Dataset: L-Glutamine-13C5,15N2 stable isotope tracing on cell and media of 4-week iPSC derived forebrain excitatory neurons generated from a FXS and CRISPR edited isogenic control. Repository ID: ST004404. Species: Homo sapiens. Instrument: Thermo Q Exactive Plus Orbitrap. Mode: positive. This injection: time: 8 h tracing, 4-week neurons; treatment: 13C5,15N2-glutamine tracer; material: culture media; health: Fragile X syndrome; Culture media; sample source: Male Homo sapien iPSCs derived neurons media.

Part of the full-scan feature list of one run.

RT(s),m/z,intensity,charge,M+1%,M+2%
449,153.066,7.5e4,-,-,-
449,383.217,6.8e4,-,-,-
449,293.100,6.3e4,-,-,-
449,145.050,4.7e4,-,-,-
450,239.139,4.8e5,1,17,-
450,414.178,2.0e5,-,-,-
450,196.098,1.8e5,-,-,-
450,284.134,1.7e5,-,-,-
450,182.033,1.4e5,-,-,-
450,203.049,1.1e5,-,-,-
450,289.157,7.5e4,-,-,-
450,147.077,5.5e4,-,-,-
450,164.930,5.3e4,-,-,-
450,215.103,5.3e4,-,-,-
452,267.174,5.1e5,1,15,-
452,80.948,3.6e5,-,-,-
452,307.026,2.5e5,-,-,-
452,190.108,1.9e5,-,-,-
452,386.146,1.4e5,-,-,-
452,191.103,1.4e5,-,-,-
452,172.097,1.1e5,-,-,-
452,355.171,1.1e5,-,-,-
452,122.097,1.0e5,-,-,-
452,141.007,5.7e4,-,-,-
452,453.343,5.6e4,-,-,-
452,226.108,5.2e4,-,-,-
453,332.095,3.9e5,-,-,-
453,304.100,2.3e5,-,-,-
453,142.134,2.0e5,-,-,-
453,284.197,1.9e5,-,-,-
453,383.116,1.9e5,-,-,-
453,199.108,1.5e5,-,-,-
453,406.132,1.4e5,-,-,-
453,206.139,1.4e5,-,-,-
453,82.946,1.3e5,-,-,-
453,354.077,1.3e5,-,-,-
453,339.264,1.1e5,-,-,-
453,174.088,1.0e5,-,-,-
453,174.113,5.6e4,-,-,-
453,178.087,5.2e4,-,-,-
454,260.072,3.0e5,-,-,-
454,263.074,2.4e5,-,-,-
454,194.102,2.2e5,-,-,-
454,393.118,1.5e5,-,-,-
454,385.004,1.3e5,-,-,-
454,285.124,1.2e5,-,-,-
454,455.186,1.2e5,-,-,-
454,247.140,1.2e5,-,-,-
454,341.034,8.5e4,-,-,-
454,592.300,8.2e4,-,-,-
454,112.040,7.2e4,-,-,-
454,148.043,6.4e4,-,-,-
454,180.138,5.9e4,-,-,-
454,228.171,4.7e4,-,-,-
456,89.108,5.9e5,-,-,-
456,390.105,3.4e5,-,-,-
456,120.061,2.5e5,-,-,-
456,407.076,2.4e5,-,-,-
456,260.172,1.5e5,-,-,-
456,283.075,1.4e5,-,-,-
456,388.342,1.1e5,-,-,-
456,119.086,9.6e4,-,-,-
456,252.048,8.5e4,-,-,-
456,364.121,6.0e4,-,-,-
456,171.077,5.9e4,-,-,-
456,178.098,5.6e4,-,-,-
456,231.134,4.8e4,-,-,-
457,86.097,6.4e5,-,-,-
457,164.029,5.9e5,-,-,-
457,161.092,3.2e5,-,-,-
457,244.079,3.0e5,-,-,-
457,198.043,2.1e5,-,-,-
457,261.088,2.1e5,-,-,-
457,315.144,2.0e5,-,-,-
457,380.151,1.8e5,-,-,-
457,401.214,1.1e5,-,-,-
457,240.137,1.1e5,-,-,-
457,582.272,9.6e4,-,-,-
457,159.077,8.9e4,-,-,-
457,381.079,7.4e4,-,-,-
457,406.079,7.1e4,-,-,-
457,138.092,6.8e4,-,-,-
457,171.146,5.9e4,-,-,-
459,124.079,7.2e5,-,-,-
459,258.088,3.7e5,-,-,-
459,298.130,3.4e5,-,-,-
459,214.067,3.3e5,-,-,-
459,309.129,2.9e5,-,-,-
459,314.138,2.7e5,-,-,-
459,121.063,1.9e5,-,-,-
459,77.071,1.5e5,-,-,-
459,330.097,1.4e5,-,-,-
459,181.097,1.0e5,-,-,-
459,341.174,9.9e4,-,-,-
459,230.045,9.9e4,-,-,-
459,115.095,9.3e4,-,-,-
459,75.058,7.7e4,-,-,-
459,269.211,6.6e4,-,-,-
460,98.061,2.8e5,-,-,-
460,310.126,2.3e5,-,-,-
460,326.149,2.2e5,-,-,-
460,73.085,1.9e5,-,-,-
460,275.103,1.6e5,-,-,-
460,428.276,1.5e5,-,-,-
460,335.095,9.9e4,-,-,-
460,105.045,9.5e4,-,-,-
460,212.212,8.4e4,-,-,-
462,208.061,2.5e5,-,-,-
462,441.156,1.1e5,-,-,-
463,87.092,5.5e5,-,-,-
463,202.108,1.4e5,-,-,-
463,125.038,1.1e5,-,-,-
463,101.116,8.2e4,-,-,-
464,338.122,5.1e5,-,-,-
464,399.137,2.0e5,-,-,-
464,158.081,2.0e5,-,-,-
464,284.080,1.6e5,-,-,-
464,600.283,1.3e5,-,-,-
464,168.138,1.2e5,-,-,-
464,193.144,1.1e5,-,-,-
464,300.646,9.6e4,-,-,-
466,96.081,6.4e5,-,-,-
466,125.000,2.6e5,-,-,-
466,110.060,2.5e5,-,-,-
466,501.200,2.1e5,-,-,-
466,204.087,2.1e5,-,-,-
466,283.110,1.6e5,-,-,-
466,180.062,1.5e5,-,-,-
466,169.097,1.2e5,-,-,-
466,112.076,1.1e5,-,-,-
466,185.092,9.3e4,-,-,-
467,353.185,4.9e5,-,-,-
467,269.095,2.6e5,-,-,-
467,252.144,2.5e5,-,-,-
467,124.041,1.6e5,-,-,-
467,91.055,1.6e5,-,-,-
467,277.084,1.6e5,-,-,-
467,257.976,1.5e5,-,-,-
469,170.033,2.8e5,-,-,-
469,143.155,1.7e5,-,-,-
469,370.052,1.3e5,-,-,-
470,132.092,7.4e5,-,-,-
470,132.125,7.3e5,-,-,-
470,336.087,5.6e5,-,-,-
470,165.051,4.1e5,-,-,-
470,94.063,3.5e5,-,-,-
470,178.059,3.0e5,-,-,-
470,115.051,3.0e5,-,-,-
472,132.089,8.0e5,-,-,-
472,284.106,7.4e5,-,-,-
472,91.053,6.8e5,-,-,-
472,491.180,5.5e5,-,-,-
472,132.064,3.8e5,-,-,-
472,91.059,3.7e5,-,-,-
472,149.024,3.5e5,-,-,-
472,87.079,2.8e5,-,-,-
472,361.087,2.5e5,-,-,-
472,131.082,2.2e5,-,-,-
473,468.141,7.2e5,-,-,-
473,150.080,7.1e5,-,-,-
473,446.159,7.0e5,-,-,-
473,132.057,7.0e5,-,-,-
473,259.108,6.2e5,-,-,-
473,154.079,5.8e5,-,-,-
473,134.077,3.2e5,-,-,-
473,72.056,2.8e5,-,-,-
473,433.159,2.4e5,-,-,-
473,553.169,2.0e5,-,-,-
474,132.127,6.2e5,-,-,-
474,343.165,6.1e5,-,-,-
474,89.068,4.4e5,-,-,-
474,125.000,3.0e5,-,-,-
474,129.066,2.6e5,-,-,-
474,135.080,2.4e5,-,-,-
474,445.163,2.3e5,-,-,-
474,151.048,2.2e5,-,-,-
474,157.062,1.8e5,-,-,-
474,217.083,1.5e5,-,-,-
476,455.154,3.9e5,-,-,-
476,112.076,1.4e5,-,-,-
477,111.056,4.4e5,-,-,-
477,102.068,3.1e5,-,-,-
477,469.198,1.7e5,-,-,-
477,106.076,1.3e5,-,-,-
479,133.054,7.7e5,-,-,-
479,217.130,3.9e5,-,-,-
479,174.075,3.5e5,-,-,-
479,173.066,2.4e5,-,-,-
479,199.072,2.3e5,-,-,-
479,152.045,1.4e5,-,-,-
480,170.055,8.0e5,1,17,-
480,150.074,7.6e5,-,-,-
480,115.088,3.9e5,-,-,-
480,175.066,3.7e5,-,-,-
480,351.119,2.5e5,-,-,-
480,114.055,1.9e5,-,-,-
480,373.113,1.9e5,-,-,-
480,198.124,1.5e5,-,-,-
480,206.104,1.3e5,-,-,-
482,126.022,5.6e5,-,-,-
